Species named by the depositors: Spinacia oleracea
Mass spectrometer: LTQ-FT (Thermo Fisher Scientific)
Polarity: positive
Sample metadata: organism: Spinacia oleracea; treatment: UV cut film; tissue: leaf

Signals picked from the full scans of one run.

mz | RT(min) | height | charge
522.357 | 48.99 | 1.9e4 | 1
308.001 | 49.02 | 2.3e4 | -
921.377 | 49.02 | 8.5e3 | -
552.829 | 49.02 | 8.2e3 | -
789.754 | 49.05 | 1.1e4 | -
425.261 | 49.05 | 8.3e3 | -
541.282 | 49.12 | 1.6e4 | -
691.016 | 49.15 | 1.3e4 | -
552.820 | 49.15 | 9.5e3 | -
614.254 | 49.18 | 8.3e3 | -
541.283 | 49.25 | 1.8e4 | -
921.357 | 49.34 | 8.8e3 | -
1105.624 | 49.34 | 8.5e3 | -
309.998 | 49.37 | 1.9e4 | -
522.357 | 49.44 | 1.1e4 | -
394.890 | 49.47 | 7.9e3 | -
236.184 | 49.50 | 1.9e4 | -
614.271 | 49.50 | 1.5e4 | -
691.050 | 49.50 | 1.4e4 | -
1066.239 | 49.50 | 1.4e4 | 3
460.707 | 49.53 | 8.0e3 | -
350.117 | 49.60 | 1.6e4 | -
691.068 | 49.60 | 1.2e4 | -
1382.090 | 49.60 | 7.9e3 | -
552.857 | 49.63 | 1.0e4 | -
615.406 | 49.70 | 2.5e4 | 1
617.422 | 49.70 | 1.0e4 | 1
599.411 | 49.76 | 2.0e4 | 1
691.020 | 49.79 | 7.9e3 | -
309.998 | 49.86 | 2.2e4 | -
1218.781 | 49.86 | 8.5e3 | -
789.771 | 49.92 | 1.0e4 | -
236.184 | 49.96 | 1.7e4 | -
691.056 | 49.96 | 1.4e4 | -
614.274 | 49.96 | 1.3e4 | -
394.894 | 49.99 | 9.0e3 | -
460.709 | 49.99 | 8.5e3 | -
552.857 | 50.09 | 1.3e4 | -
394.903 | 50.09 | 9.9e3 | -
425.281 | 50.09 | 9.1e3 | -
236.184 | 50.15 | 1.8e4 | -
691.046 | 50.15 | 1.4e4 | -
552.835 | 50.15 | 9.0e3 | -
502.601 | 50.18 | 9.3e3 | -
425.265 | 50.21 | 9.6e3 | -
394.891 | 50.21 | 9.4e3 | -
583.416 | 50.21 | 9.4e3 | 1
740.525 | 50.24 | 1.5e4 | 1
691.068 | 50.24 | 1.3e4 | -
789.791 | 50.24 | 1.1e4 | -
308.001 | 50.27 | 2.7e4 | -
350.117 | 50.27 | 1.9e4 | -
541.282 | 50.40 | 1.5e4 | -
691.025 | 50.40 | 1.3e4 | -
614.248 | 50.40 | 1.1e4 | -
552.825 | 50.40 | 9.2e3 | -
394.877 | 50.40 | 8.0e3 | -
394.886 | 50.40 | 7.8e3 | -
236.184 | 50.43 | 2.1e4 | -
811.921 | 50.43 | 1.7e4 | -
789.756 | 50.43 | 1.1e4 | -
469.354 | 50.46 | 1.1e4 | 1
378.030 | 50.46 | 9.8e3 | 1
1141.661 | 50.49 | 3.1e4 | -
691.069 | 50.49 | 2.0e4 | -
552.858 | 50.49 | 1.8e4 | -
789.788 | 50.49 | 1.6e4 | -
311.995 | 50.49 | 1.3e4 | -
425.279 | 50.49 | 1.2e4 | -
502.600 | 50.49 | 1.2e4 | -
460.718 | 50.49 | 1.1e4 | -
618.429 | 50.49 | 1.0e4 | -
368.576 | 50.49 | 7.8e3 | -
1464.025 | 50.51 | 2.5e4 | 1
855.746 | 50.51 | 2.1e4 | 1
614.287 | 50.51 | 1.9e4 | -
614.279 | 50.51 | 1.7e4 | -
899.793 | 50.51 | 1.5e4 | -
789.773 | 50.51 | 1.5e4 | -
1083.690 | 50.51 | 1.5e4 | 1
552.850 | 50.51 | 1.3e4 | -
1382.091 | 50.51 | 1.3e4 | -
921.413 | 50.51 | 1.2e4 | -
1072.874 | 50.51 | 1.0e4 | 1
460.711 | 50.51 | 9.6e3 | -
502.595 | 50.51 | 9.5e3 | -
425.273 | 50.51 | 8.1e3 | -
1121.645 | 50.51 | 8.0e3 | 1
304.640 | 50.51 | 7.9e3 | 2
368.568 | 50.51 | 7.8e3 | -
188.019 | 50.51 | 7.8e3 | -
691.057 | 50.54 | 1.7e4 | -
614.270 | 50.54 | 1.5e4 | -
893.703 | 50.54 | 1.5e4 | 1
552.843 | 50.54 | 1.2e4 | -
881.762 | 50.54 | 1.1e4 | 1
607.267 | 50.54 | 1.1e4 | 1
601.427 | 50.54 | 1.1e4 | -
394.893 | 50.54 | 1.0e4 | -
921.396 | 50.54 | 9.7e3 | -
617.421 | 50.54 | 9.4e3 | -
425.269 | 50.54 | 8.9e3 | -
502.589 | 50.54 | 8.6e3 | -
460.706 | 50.54 | 8.2e3 | -
394.897 | 50.54 | 8.1e3 | -
1139.595 | 50.54 | 7.9e3 | 1
1142.660 | 50.57 | 1.2e4 | 1
460.721 | 50.57 | 9.6e3 | -
502.604 | 50.57 | 9.0e3 | -
425.281 | 50.57 | 8.6e3 | -
1382.063 | 50.60 | 8.3e3 | -
1105.670 | 50.63 | 1.2e4 | 1
381.036 | 50.79 | 9.4e3 | -
1105.682 | 50.89 | 1.1e4 | -
614.286 | 50.92 | 1.5e4 | -
394.902 | 50.92 | 9.7e3 | -
541.282 | 50.95 | 1.3e4 | -
311.995 | 50.95 | 1.0e4 | -
1200.769 | 51.05 | 8.1e3 | -
552.884 | 51.05 | 7.9e3 | -
601.427 | 51.08 | 1.3e4 | 1
617.421 | 51.11 | 1.6e4 | 1
308.001 | 51.18 | 2.6e4 | -
614.298 | 51.18 | 1.5e4 | -
691.081 | 51.18 | 1.4e4 | -
350.117 | 51.18 | 1.3e4 | 1
789.803 | 51.18 | 1.1e4 | -
1105.709 | 51.18 | 9.3e3 | -
921.433 | 51.18 | 8.2e3 | -
425.285 | 51.18 | 7.9e3 | -
236.184 | 51.21 | 2.2e4 | -
460.703 | 51.24 | 8.4e3 | -
691.049 | 51.28 | 1.3e4 | -
614.269 | 51.28 | 1.2e4 | -
394.907 | 51.34 | 8.0e3 | -
789.759 | 51.37 | 1.0e4 | -
552.842 | 51.37 | 9.4e3 | -
619.438 | 51.47 | 1.3e4 | 1
309.998 | 51.50 | 2.8e4 | 1
236.184 | 51.50 | 2.1e4 | -
601.427 | 51.53 | 1.7e4 | 1
617.422 | 51.53 | 1.4e4 | 1
898.556 | 51.56 | 1.0e4 | 1
460.718 | 51.56 | 7.9e3 | -
502.602 | 51.56 | 7.8e3 | -
309.998 | 51.75 | 2.8e4 | 1
350.117 | 51.78 | 1.3e4 | -
236.184 | 51.81 | 2.1e4 | -
691.070 | 51.81 | 1.6e4 | -
614.288 | 51.81 | 1.5e4 | -
552.860 | 51.81 | 1.3e4 | -
789.791 | 51.81 | 1.3e4 | -
394.902 | 51.81 | 1.1e4 | -
1105.690 | 51.81 | 1.0e4 | -
502.601 | 51.81 | 9.9e3 | -
460.718 | 51.81 | 9.4e3 | -
425.279 | 51.81 | 9.3e3 | -
1237.788 | 51.81 | 9.3e3 | 2
1382.096 | 51.81 | 8.6e3 | -
921.418 | 51.81 | 8.4e3 | -
309.998 | 51.87 | 2.9e4 | 1
614.297 | 51.87 | 8.7e3 | -
350.117 | 51.90 | 1.4e4 | -
1105.673 | 51.94 | 1.6e4 | -
691.057 | 51.94 | 1.3e4 | -
1491.044 | 51.97 | 9.7e3 | -
691.039 | 52.04 | 1.0e4 | -
789.765 | 52.04 | 9.2e3 | -
309.998 | 52.20 | 2.6e4 | -
1089.645 | 52.20 | 1.2e4 | -
1134.749 | 52.20 | 7.9e3 | -
585.453 | 52.23 | 8.4e3 | 1
1088.641 | 52.30 | 1.7e4 | -
614.291 | 52.30 | 9.1e3 | -
311.995 | 52.33 | 9.2e3 | -
308.001 | 52.36 | 2.9e4 | -
613.484 | 52.43 | 1.3e4 | 1
490.426 | 52.46 | 1.5e4 | -
691.082 | 52.46 | 1.0e4 | -
614.297 | 52.46 | 9.1e3 | -
907.760 | 52.46 | 9.1e3 | 1
789.798 | 52.46 | 8.7e3 | -
552.868 | 52.46 | 8.5e3 | -
350.117 | 52.52 | 1.2e4 | -
394.892 | 52.59 | 7.8e3 | -
607.257 | 52.62 | 2.3e4 | 1
552.842 | 52.62 | 1.0e4 | -
789.766 | 52.62 | 9.5e3 | -
309.998 | 52.65 | 2.8e4 | -
236.184 | 52.65 | 2.2e4 | -
554.177 | 52.65 | 1.7e4 | 1
1105.665 | 52.65 | 1.4e4 | -
691.035 | 52.65 | 1.2e4 | -
614.257 | 52.65 | 1.0e4 | -
552.832 | 52.65 | 8.7e3 | -
311.995 | 52.68 | 8.9e3 | -
308.001 | 52.72 | 2.7e4 | -
601.427 | 52.72 | 9.9e3 | 1
561.838 | 52.78 | 1.6e4 | 2
691.059 | 52.78 | 1.2e4 | -
